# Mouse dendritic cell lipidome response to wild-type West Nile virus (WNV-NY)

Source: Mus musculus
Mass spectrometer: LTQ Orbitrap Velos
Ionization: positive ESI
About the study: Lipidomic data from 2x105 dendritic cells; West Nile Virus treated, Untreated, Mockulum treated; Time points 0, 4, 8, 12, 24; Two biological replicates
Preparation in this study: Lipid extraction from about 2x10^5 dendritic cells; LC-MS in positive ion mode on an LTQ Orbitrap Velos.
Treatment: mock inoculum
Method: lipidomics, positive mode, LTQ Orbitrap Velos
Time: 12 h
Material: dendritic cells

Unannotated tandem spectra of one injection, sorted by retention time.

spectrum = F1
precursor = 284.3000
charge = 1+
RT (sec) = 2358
Peak m/z     Abundance
267.2931     100
249.2368     50
266.2458     48
248.2154     33
88.1079      18
186.2388     16
102.1141     13
115.9975     9
166.1656     7
157.1116     7
$$$$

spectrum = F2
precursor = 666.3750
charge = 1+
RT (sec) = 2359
Peak m/z     Abundance
621.3163     100
509.1902     39
565.2535     17
335.1804     10
279.1170     9
453.1269     7
271.2083     7
433.1581     4
223.0541     3
215.1452     2
$$$$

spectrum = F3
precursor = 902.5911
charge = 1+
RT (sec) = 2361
Peak m/z     Abundance
603.6582     100
311.3560     72
690.4171     59
857.5432     35
867.6465     29
876.3738     27
443.3881     26
618.2018     24
885.8979     23
708.5293     17
$$$$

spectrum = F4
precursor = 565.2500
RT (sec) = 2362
Peak m/z     Abundance
509.1991     100
335.1712     18
271.1693     12
453.2310     8
282.2514     7
215.0970     5
241.1885     4
279.0704     3
509.9105     3
547.5042     2
$$$$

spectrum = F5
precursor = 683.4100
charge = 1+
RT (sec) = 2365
Peak m/z     Abundance
638.3516     100
582.2896     32
354.1943     12
353.1909     11
581.2853     7
637.3472     7
526.2248     3
525.2206     1
165.0328     1
$$$$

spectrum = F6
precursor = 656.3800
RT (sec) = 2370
Peak m/z     Abundance
639.4291     100
611.4169     51
638.5492     10
600.3723     7
610.1133     2
612.4406     2
637.4364     2
607.2162     1
373.4211     1
566.1241     1
$$$$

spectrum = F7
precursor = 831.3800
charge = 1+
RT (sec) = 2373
Peak m/z     Abundance
195.0379     100
116.9691     31
637.3471     11
311.2973     6
581.2839     6
353.1903     3
134.9799     2
312.3009     1
184.0749     1
152.9905     1
$$$$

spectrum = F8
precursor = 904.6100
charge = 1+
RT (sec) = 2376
Peak m/z     Abundance
311.3767     100
603.6049     67
616.7659     60
503.0005     57
621.2840     52
886.7992     45
620.3963     42
817.6390     38
624.9592     37
347.2492     36
$$$$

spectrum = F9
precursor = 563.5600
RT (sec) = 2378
Peak m/z     Abundance
282.2652     100
545.4906     14
491.4677     9
533.2039     7
265.3105     5
546.5497     3
508.1885     2
292.1663     2
489.3355     2
527.6899     2
$$$$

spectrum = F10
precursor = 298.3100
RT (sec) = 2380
Peak m/z     Abundance
281.2689     100
244.2393     82
243.2050     64
280.2785     52
263.2564     46
212.1649     26
266.2748     18
262.2871     17
211.1507     12
230.2311     11
$$$$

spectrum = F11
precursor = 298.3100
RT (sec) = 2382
Peak m/z     Abundance
281.2393     100
280.2240     59
243.2798     46
263.2719     27
212.2310     18
225.2024     14
211.2133     12
245.2425     11
123.1081     10
242.1249     8
$$$$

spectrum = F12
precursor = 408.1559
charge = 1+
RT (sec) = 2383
Peak m/z     Abundance
312.1671     100
374.1581     57
278.2423     45
391.3452     42
342.1906     39
310.1796     35
390.3972     35
308.2423     15
348.1885     10
363.2551     8
$$$$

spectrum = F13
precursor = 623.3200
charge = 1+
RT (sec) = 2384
Peak m/z     Abundance
623.3227     100
434.1610     19
433.1581     10
435.1638     10
147.1181     3
378.0977     2
244.9996     2
377.0946     2
148.1213     1
296.1152     1
$$$$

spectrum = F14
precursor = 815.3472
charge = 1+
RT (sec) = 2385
Peak m/z     Abundance
195.0378     100
116.9690     26
184.0748     15
311.2958     6
133.0877     3
509.1603     2
190.1993     2
145.0115     2
702.7929     2
151.8194     2
$$$$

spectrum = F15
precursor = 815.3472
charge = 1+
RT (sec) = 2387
Peak m/z     Abundance
194.9477     100
797.6555     15
311.2817     7
798.5293     5
630.4393     4
686.4850     4
312.2747     4
674.6740     3
796.6589     2
780.5979     2
$$$$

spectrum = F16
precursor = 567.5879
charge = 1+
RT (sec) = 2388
Peak m/z     Abundance
284.3201     100
495.4354     12
511.3709     12
549.5120     10
550.3447     4
509.4679     4
510.3097     2
336.2516     2
414.7799     2
523.9097     2
$$$$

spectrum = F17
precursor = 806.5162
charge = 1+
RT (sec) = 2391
Peak m/z     Abundance
806.5143     100
370.1770     20
588.3459     14
184.0750     8
152.0081     5
241.1580     4
219.1761     4
195.0373     1
$$$$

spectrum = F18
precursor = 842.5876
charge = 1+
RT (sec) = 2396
Peak m/z     Abundance
824.4318     100
753.4791     51
821.1755     40
825.5657     40
787.1650     40
585.7120     37
807.3707     34
429.4228     32
786.3905     32
778.4099     26
$$$$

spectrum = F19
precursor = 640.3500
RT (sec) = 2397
Peak m/z     Abundance
584.3012     100
355.1965     74
354.1940     68
356.2003     43
583.2985     36
353.1906     35
165.0328     23
527.2365     17
395.0912     16
584.2279     16
$$$$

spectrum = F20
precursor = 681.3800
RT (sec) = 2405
Peak m/z     Abundance
622.3942     100
663.5015     24
681.3853     22
621.4747     19
672.8751     16
637.4398     12
195.0512     12
546.9572     8
628.3472     8
173.0125     6
$$$$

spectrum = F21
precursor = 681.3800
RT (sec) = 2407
Peak m/z     Abundance
622.3553     100
673.0963     31
621.5842     25
663.6660     20
195.0670     10
585.5920     9
546.8488     8
637.8535     8
397.3965     8
623.1213     7
$$$$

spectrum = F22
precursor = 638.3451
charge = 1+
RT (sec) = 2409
Peak m/z     Abundance
582.2363     100
353.1907     87
354.1942     76
582.3118     61
393.0903     36
526.1805     27
581.2974     26
165.0326     24
394.0927     20
297.1273     12
$$$$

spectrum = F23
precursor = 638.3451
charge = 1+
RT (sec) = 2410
Peak m/z     Abundance
582.3077     100
581.3275     36
638.3379     15
621.3097     15
353.2245     9
354.2211     6
526.3047     5
583.3001     3
525.1982     2
393.1480     2
$$$$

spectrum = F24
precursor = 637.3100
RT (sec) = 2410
Peak m/z     Abundance
581.2394     100
353.1909     47
581.3179     24
525.1811     24
393.0903     13
297.1280     4
165.0326     3
525.2510     3
337.0269     3
241.0645     2
$$$$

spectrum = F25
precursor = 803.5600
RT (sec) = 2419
Peak m/z     Abundance
220.2015     100
219.1995     86
786.4877     80
221.2183     32
730.5969     19
747.5083     18
785.2728     11
562.4423     9
203.2208     8
598.4113     7
$$$$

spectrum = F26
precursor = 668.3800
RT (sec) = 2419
Peak m/z     Abundance
623.3228     100
511.1955     16
567.2593     16
622.3194     13
510.1936     10
566.2572     6
336.1833     5
335.1807     3
337.1856     3
280.1199     2
$$$$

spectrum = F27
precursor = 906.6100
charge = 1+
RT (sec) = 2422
Peak m/z     Abundance
532.3038     100
868.5529     82
686.6942     76
612.0785     75
864.1287     72
601.4714     69
635.5953     64
861.6251     63
284.2919     54
626.7897     51
$$$$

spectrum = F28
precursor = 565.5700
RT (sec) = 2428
Peak m/z     Abundance
509.2151     100
282.2774     37
284.3228     21
335.1380     14
271.1957     10
279.0966     7
453.2019     6
510.2072     5
215.0633     4
241.2349     3
$$$$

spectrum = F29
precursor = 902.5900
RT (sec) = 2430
Peak m/z     Abundance
311.2945     100
603.5601     39
885.6179     22
857.7596     18
339.7126     4
804.3346     4
552.4462     4
714.0691     4
700.1003     3
195.1929     3
$$$$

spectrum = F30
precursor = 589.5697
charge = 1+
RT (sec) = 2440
Peak m/z     Abundance
306.2610     100
571.5060     26
572.4813     17
526.4203     12
473.9037     12
554.5614     9
389.9122     9
564.5151     9
371.2869     8
573.5114     8
$$$$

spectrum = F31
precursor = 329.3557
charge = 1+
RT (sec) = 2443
Peak m/z     Abundance
98.9851      100
195.0376     21
268.2658     12
174.9936     10
176.9905     5
116.9695     5
184.2076     4
185.2106     3
268.9552     3
135.8590     2
$$$$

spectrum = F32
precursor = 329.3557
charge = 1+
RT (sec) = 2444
Peak m/z     Abundance
253.0890     100
251.0841     48
311.1400     30
175.0520     16
312.2466     13
254.1326     8
177.1051     6
183.1546     5
273.2049     5
195.1635     4
$$$$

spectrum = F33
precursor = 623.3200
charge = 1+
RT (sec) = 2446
Peak m/z     Abundance
623.3229     100
434.1611     21
433.1581     11
435.1634     10
147.1180     3
244.9995     2
378.0978     2
377.0947     2
148.1216     2
296.1156     1
$$$$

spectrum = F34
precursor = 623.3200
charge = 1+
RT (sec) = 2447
Peak m/z     Abundance
567.3119     100
623.3279     96
434.1837     63
417.1820     40
433.2093     37
511.2321     36
566.3159     35
510.2543     27
435.1587     18
336.2040     10
$$$$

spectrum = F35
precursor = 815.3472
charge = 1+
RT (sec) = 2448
Peak m/z     Abundance
195.0379     100
116.9691     30
184.0751     18
311.2969     8
185.0798     3
363.9288     2
592.3683     2
681.3282     2
184.8361     2
268.9830     2
$$$$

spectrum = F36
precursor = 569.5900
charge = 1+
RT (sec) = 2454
Peak m/z     Abundance
285.2458     100
284.3321     55
286.2838     49
552.5712     19
513.3029     18
551.6028     6
243.2113     4
497.2888     2
433.4228     2
287.1858     2
$$$$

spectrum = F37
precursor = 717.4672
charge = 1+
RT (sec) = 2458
Peak m/z     Abundance
700.4701     100
644.3184     25
699.6152     14
410.3236     5
532.3344     5
191.2068     4
588.3875     4
698.3834     3
659.7662     3
407.1923     2
$$$$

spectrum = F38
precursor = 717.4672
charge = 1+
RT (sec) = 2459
Peak m/z     Abundance
700.3671     100
644.3177     28
191.1181     7
410.2064     4
532.3246     4
588.0898     3
661.4071     3
508.3810     3
642.6534     3
645.4513     2
$$$$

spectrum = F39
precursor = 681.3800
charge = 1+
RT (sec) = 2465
Peak m/z     Abundance
622.3577     100
672.9568     89
546.9764     31
398.2885     30
355.7626     24
628.9882     22
397.2364     21
646.3204     14
636.3884     11
625.1540     11
$$$$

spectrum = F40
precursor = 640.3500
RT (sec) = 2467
Peak m/z     Abundance
584.2550     100
583.2493     25
133.0874     11
528.1953     11
388.1976     11
434.1619     9
591.9058     7
384.4586     6
310.9316     6
585.6164     6
$$$$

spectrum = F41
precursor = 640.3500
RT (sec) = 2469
Peak m/z     Abundance
623.4149     100
584.3252     90
583.3134     40
622.3893     25
605.5077     13
434.1759     11
528.2931     10
582.3297     7
585.2991     6
577.5654     6
$$$$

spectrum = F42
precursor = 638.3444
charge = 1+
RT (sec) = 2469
Peak m/z     Abundance
582.2480     100
526.1862     25
581.2438     15
525.1833     10
354.1940     9
394.0940     9
353.1900     9
393.0908     8
582.3325     6
337.0255     5
$$$$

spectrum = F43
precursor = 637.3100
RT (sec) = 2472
Peak m/z     Abundance
581.2468     100
637.3027     42
525.1841     21
353.1908     8
393.0903     7
581.3345     3
337.0267     2
469.1216     1
$$$$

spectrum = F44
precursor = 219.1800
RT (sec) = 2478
Peak m/z     Abundance
219.1763     100
141.0017     14
105.0457     1
95.0501      1
203.1445     1
$$$$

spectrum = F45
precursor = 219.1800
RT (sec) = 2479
Peak m/z     Abundance
140.9149     100
163.0639     36
201.1780     32
173.1558     25
141.8942     20
135.1606     15
149.1029     14
203.0194     10
202.0919     10
175.0061     6
$$$$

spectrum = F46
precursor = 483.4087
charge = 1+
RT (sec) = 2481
Peak m/z     Abundance
411.3317     100
465.3944     45
393.3061     10
339.2717     9
412.1568     2
429.3637     1
466.2581     1
$$$$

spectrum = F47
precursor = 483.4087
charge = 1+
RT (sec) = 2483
Peak m/z     Abundance
411.3698     100
465.3937     47
393.3347     11
339.2822     8
412.2628     2
429.3559     1
466.3731     1
$$$$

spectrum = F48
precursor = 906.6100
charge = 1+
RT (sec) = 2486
Peak m/z     Abundance
623.6792     100
622.8624     19
889.4100     12
888.6530     11
806.7372     10
884.6885     10
857.5466     8
291.1916     8
579.5138     8
848.7104     7
$$$$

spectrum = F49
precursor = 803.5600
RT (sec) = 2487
Peak m/z     Abundance
219.1217     100
220.1355     88
786.3453     61
221.1297     23
730.4387     11
233.1406     7
729.5459     7
561.1188     7
203.1818     7
562.1521     5
$$$$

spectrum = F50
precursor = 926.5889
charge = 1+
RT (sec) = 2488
Peak m/z     Abundance
643.5892     100
882.3796     53
908.3291     51
591.2139     43
806.4733     42
890.5559     29
426.8573     26
702.8628     24
782.6411     22
552.2810     21
$$$$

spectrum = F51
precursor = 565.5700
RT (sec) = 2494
Peak m/z     Abundance
509.1935     100
282.2301     76
284.2699     48
335.2184     16
271.1706     8
281.2681     7
453.2109     7
309.3003     6
215.0879     5
547.5930     3
$$$$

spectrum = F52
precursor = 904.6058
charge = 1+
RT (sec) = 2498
Peak m/z     Abundance
621.4920     100
312.1606     26
886.7957     15
842.8416     12
800.4080     10
565.2438     9
451.3302     8
406.1428     7
519.3594     6
605.6011     5
$$$$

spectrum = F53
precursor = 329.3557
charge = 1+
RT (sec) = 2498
Peak m/z     Abundance
98.9853      100
195.0378     21
268.2663     17
174.9936     9
176.9901     5
234.1069     3
95.0857      3
153.0028     3
324.2011     3
297.2816     3
$$$$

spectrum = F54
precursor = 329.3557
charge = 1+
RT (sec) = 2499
Peak m/z     Abundance
253.0163     100
251.0461     43
268.2860     26
311.1906     22
174.9988     10
177.0807     8
312.2829     7
251.9671     6
205.2229     5
189.1315     5
$$$$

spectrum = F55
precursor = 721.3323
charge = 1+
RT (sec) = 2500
Peak m/z     Abundance
665.2437     100
515.0813     31
609.1740     17
369.0880     12
633.2908     6
592.3511     5
689.3438     4
665.9122     3
184.0635     3
471.2539     3
$$$$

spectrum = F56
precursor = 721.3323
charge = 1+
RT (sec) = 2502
Peak m/z     Abundance
665.2534     100
515.1638     29
609.1927     18
369.1316     14
689.4052     6
633.4100     5
592.2886     3
532.3438     2
471.1627     2
666.4049     2
$$$$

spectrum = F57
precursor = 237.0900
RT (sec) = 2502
Peak m/z     Abundance
195.0378     100
116.9691     73
134.9797     12
152.9905     3
159.0163     1
$$$$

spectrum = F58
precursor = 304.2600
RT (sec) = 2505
Peak m/z     Abundance
304.2636     100
171.1339     1
284.2967     1
162.1279     1
152.8078     1
94.9528      1
$$$$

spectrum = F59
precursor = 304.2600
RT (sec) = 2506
Peak m/z     Abundance
286.2903     100
287.2234     33
268.2814     31
178.1776     19
123.1529     12
241.2616     11
276.2792     7
174.0222     7
229.0372     7
138.0784     6
$$$$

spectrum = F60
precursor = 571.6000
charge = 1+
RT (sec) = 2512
Peak m/z     Abundance
286.2826     100
285.2581     72
287.2623     63
284.3288     25
515.3499     21
553.4749     18
288.2973     17
554.4760     17
365.1839     9
508.5540     7
$$$$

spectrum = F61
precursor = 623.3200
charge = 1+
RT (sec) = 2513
Peak m/z     Abundance
623.3231     100
434.1612     20
435.1641     11
433.1581     10
147.1181     3
378.0979     2
244.9998     2
377.0956     2
148.1217     2
189.1654     1
$$$$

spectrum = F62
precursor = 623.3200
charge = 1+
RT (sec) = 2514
Peak m/z     Abundance
567.2559     100
434.1733     96
433.1696     52
566.2825     34
511.1940     32
435.1581     28
510.1903     25
417.1673     16
378.0691     11
377.1237     11
$$$$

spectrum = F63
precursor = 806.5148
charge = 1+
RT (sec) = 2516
Peak m/z     Abundance
806.5143     100
370.1771     86
184.0750     79
152.0080     54
219.1762     41
241.1584     34
588.3459     34
125.0007     4
270.1866     1
$$$$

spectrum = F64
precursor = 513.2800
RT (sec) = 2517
Peak m/z     Abundance
513.2848     100
307.1151     65
161.0643     50
215.0850     16
289.1045     15
357.1674     14
109.0326     13
131.0534     10
457.1932     10
395.2200     7
$$$$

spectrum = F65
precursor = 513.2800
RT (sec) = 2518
Peak m/z     Abundance
307.0836     100
289.0586     27
457.1623     14
357.2267     9
142.9825     9
413.2152     7
495.3113     7
395.2995     5
259.0364     5
161.0999     4
$$$$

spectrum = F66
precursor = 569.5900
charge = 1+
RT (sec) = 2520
Peak m/z     Abundance
285.2828     100
284.2561     53
286.2446     53
287.0663     1
$$$$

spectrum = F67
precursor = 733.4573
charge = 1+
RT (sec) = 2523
Peak m/z     Abundance
183.9882     100
604.2599     19
716.6167     18
185.0379     13
715.5901     13
698.6069     7
447.3207     4
645.5220     3
595.7513     3
592.8137     3
$$$$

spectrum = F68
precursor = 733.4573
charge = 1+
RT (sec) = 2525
Peak m/z     Abundance
183.9992     100
716.4629     14
185.0283     10
698.3276     9
677.3772     9
715.4067     8
604.3058     7
689.7998     5
660.5035     5
592.6655     4
$$$$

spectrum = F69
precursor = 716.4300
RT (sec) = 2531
Peak m/z     Abundance
410.1797     100
660.4586     98
575.6174     82
207.0615     41
548.3289     26
698.5151     24
659.5463     22
604.4938     20
699.5291     18
681.8146     13
$$$$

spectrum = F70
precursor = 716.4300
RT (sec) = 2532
Peak m/z     Abundance
410.1449     100
660.4381     81
575.5276     70
548.1629     44
207.0517     42
698.4403     21
508.3891     17
604.3125     17
699.6089     13
191.1213     13
$$$$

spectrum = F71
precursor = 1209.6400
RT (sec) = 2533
Peak m/z     Abundance
1080.5883    100
1024.5776    20
1100.8501    19
1006.5773    18
1115.4832    16
1136.5511    14
589.4750     13
1062.5504    11
1149.6782    10
1191.6096    10
$$$$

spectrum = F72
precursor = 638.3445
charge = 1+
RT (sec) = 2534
Peak m/z     Abundance
582.2505     100
526.1877     26
581.2469     14
393.0893     9
525.1859     9
394.0928     7
337.0246     4
353.1891     2
470.1205     2
338.0294     2
$$$$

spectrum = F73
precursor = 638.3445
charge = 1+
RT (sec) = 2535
Peak m/z     Abundance
582.2836     100
621.3466     40
581.3082     17
583.1949     5
526.2633     4
620.3910     2
629.6255     2
433.2128     1
$$$$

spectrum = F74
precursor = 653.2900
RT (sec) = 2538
Peak m/z     Abundance
597.2257     100
541.1626     63
653.2890     34
409.0672     28
329.1001     20
99.0273      8
353.0042     7
485.0996     7
147.1182     4
385.1632     4
$$$$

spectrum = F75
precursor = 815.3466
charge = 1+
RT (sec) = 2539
Peak m/z     Abundance
311.2971     100
184.0750     59
312.3007     26
195.0382     10
117.0555     8
185.0792     4
116.9691     3
133.0870     3
544.0433     2
129.1054     2
$$$$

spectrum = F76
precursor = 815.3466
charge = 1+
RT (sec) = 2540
Peak m/z     Abundance
311.2754     100
194.9770     54
312.2842     24
184.0213     13
797.5793     12
769.8964     11
796.7159     6
630.6862     5
798.6626     3
770.7085     3
$$$$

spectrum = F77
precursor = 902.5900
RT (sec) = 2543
Peak m/z     Abundance
603.6761     100
885.8353     34
520.6164     7
883.8240     6
353.7698     5
524.2249     5
572.3275     5
652.3790     5
452.3386     5
577.6494     5
$$$$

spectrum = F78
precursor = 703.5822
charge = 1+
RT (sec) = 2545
Peak m/z     Abundance
183.9877     100
685.5159     16
686.2162     6
391.2818     3
365.2004     2
364.3203     2
643.5770     2
695.0363     2
569.0312     2
184.9597     2
$$$$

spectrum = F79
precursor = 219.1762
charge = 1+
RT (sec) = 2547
Peak m/z     Abundance
141.0089     100
163.1028     45
149.1701     43
203.2071     43
201.1491     40
177.0656     33
191.2208     30
109.0679     27
131.1704     11
165.1876     9
$$$$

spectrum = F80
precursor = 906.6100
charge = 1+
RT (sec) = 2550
Peak m/z     Abundance
623.5042     100
889.4473     55
626.5692     48
832.4645     36
740.6162     31
888.4043     31
884.9518     30
596.2845     28
777.0554     26
607.6776     24
$$$$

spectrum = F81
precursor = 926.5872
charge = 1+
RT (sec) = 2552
Peak m/z     Abundance
643.4796     100
909.7001     50
794.6725     47
611.1254     39
880.4248     38
217.7876     35
762.5173     29
622.4561     29
846.6396     28
447.4672     28
$$$$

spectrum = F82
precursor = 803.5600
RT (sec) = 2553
Peak m/z     Abundance
219.1829     100
220.1440     69
786.4768     60
221.1520     17
730.5039     17
785.4651     15
729.4651     5
203.1829     5
618.3887     4
744.5214     4
$$$$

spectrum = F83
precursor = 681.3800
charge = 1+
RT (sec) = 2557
Peak m/z     Abundance
311.2693     100
622.3907     40
398.3147     22
663.3844     13
636.4421     13
621.6826     12
397.3116     10
646.2620     8
425.1672     8
443.3055     7
$$$$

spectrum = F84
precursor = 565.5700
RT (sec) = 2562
Peak m/z     Abundance
509.2246     100
282.2514     70
284.2747     47
335.1634     18
271.1610     11
453.0987     6
279.1676     5
281.3178     4
510.2847     4
547.6729     4
$$$$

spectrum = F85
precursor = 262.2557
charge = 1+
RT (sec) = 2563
Peak m/z     Abundance
262.2575     100
244.1667     21
245.1571     16
220.1213     8
211.2404     8
235.2899     6
190.2366     5
227.1097     3
162.1476     3
226.1442     2
$$$$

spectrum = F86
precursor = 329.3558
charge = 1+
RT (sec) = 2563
Peak m/z     Abundance
99.0273      100
98.9852      60
195.0379     14
175.0169     13
273.0372     9
174.9940     9
268.2658     8
176.9908     3
116.9695     2
231.0793     1
$$$$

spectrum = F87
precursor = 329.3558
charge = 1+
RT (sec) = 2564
Peak m/z     Abundance
252.9206     100
250.9337     41
272.9619     32
98.9973      23
174.9644     23
311.1945     16
268.2073     13
176.9362     10
230.9054     6
255.2393     5
$$$$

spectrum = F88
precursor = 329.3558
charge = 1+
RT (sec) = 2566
Peak m/z     Abundance
252.9740     100
250.9746     54
272.9975     24
99.0596      23
174.9549     21
311.2817     15
252.1952     6
254.0359     5
312.1998     3
177.0366     3
$$$$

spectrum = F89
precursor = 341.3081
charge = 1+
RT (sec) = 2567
Peak m/z     Abundance
285.2302     100
323.2917     57
267.2046     52
341.3032     51
97.0921      31
95.0610      29
109.0498     26
123.0787     23
111.0833     15
83.0882      14
$$$$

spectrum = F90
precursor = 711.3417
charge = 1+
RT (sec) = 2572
Peak m/z     Abundance
653.1316     100
655.3860     81
670.2277     39
599.3580     36
679.5812     28
369.1740     28
651.3638     25
467.5630     24
699.4465     24
419.2803     19
$$$$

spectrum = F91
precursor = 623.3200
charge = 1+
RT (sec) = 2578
Peak m/z     Abundance
623.3232     100
434.1615     22
433.1582     10
435.1640     10
147.1183     4
378.0983     2
244.9996     2
377.0960     2
148.1215     2
295.1122     1
$$$$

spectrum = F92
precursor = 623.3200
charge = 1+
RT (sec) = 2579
Peak m/z     Abundance
567.3009     100
434.1883     70
433.1933     44
417.2020     43
511.2603     41
566.3416     37
510.2357     29
435.2028     22
336.1974     12
337.1893     10
$$$$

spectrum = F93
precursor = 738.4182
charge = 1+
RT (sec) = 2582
Peak m/z     Abundance
738.4160     100
548.2781     21
213.1268     13
532.2831     3
191.1447     3
530.2689     1
723.3895     1
$$$$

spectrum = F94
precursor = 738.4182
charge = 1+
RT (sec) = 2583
Peak m/z     Abundance
548.3125     100
532.2866     13
682.4476     13
549.3657     11
213.1546     5
720.5731     3
530.3792     3
597.6111     3
651.5935     2
721.5824     2
$$$$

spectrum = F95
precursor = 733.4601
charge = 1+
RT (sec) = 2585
Peak m/z     Abundance
184.0020     100
716.4425     93
698.5614     80
604.4194     55
660.3999     29
724.6498     13
185.0436     10
723.8612     9
616.1954     8
715.1477     7
$$$$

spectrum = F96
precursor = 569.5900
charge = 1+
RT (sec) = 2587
Peak m/z     Abundance
285.2771     100
286.2948     50
284.3114     41
513.3690     13
551.5519     4
414.2491     3
552.5844     2
497.5107     2
560.5098     2
440.3880     2
$$$$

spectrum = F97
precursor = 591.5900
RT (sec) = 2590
Peak m/z     Abundance
310.2602     100
282.2201     62
573.4992     6
574.4478     4
293.3270     3
535.2311     3
531.4519     2
247.2986     2
265.1603     2
311.3043     1
$$$$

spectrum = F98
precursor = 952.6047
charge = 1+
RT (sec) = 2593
Peak m/z     Abundance
669.3117     100
643.4540     72
734.5333     41
917.1620     38
668.3522     34
315.3630     33
678.7776     32
934.8878     30
910.2360     27
628.1766     25
$$$$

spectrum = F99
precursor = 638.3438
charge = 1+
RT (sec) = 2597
Peak m/z     Abundance
582.2508     100
526.1878     26
581.2479     13
525.1823     7
393.0889     7
394.0924     7
337.0254     4
311.2968     4
338.0306     2
329.2816     2
$$$$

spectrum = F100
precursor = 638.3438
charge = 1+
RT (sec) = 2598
Peak m/z     Abundance
582.2773     100
621.2894     47
581.2953     14
583.2486     3
526.2003     3
627.2480     3
525.2493     2
312.2863     1
$$$$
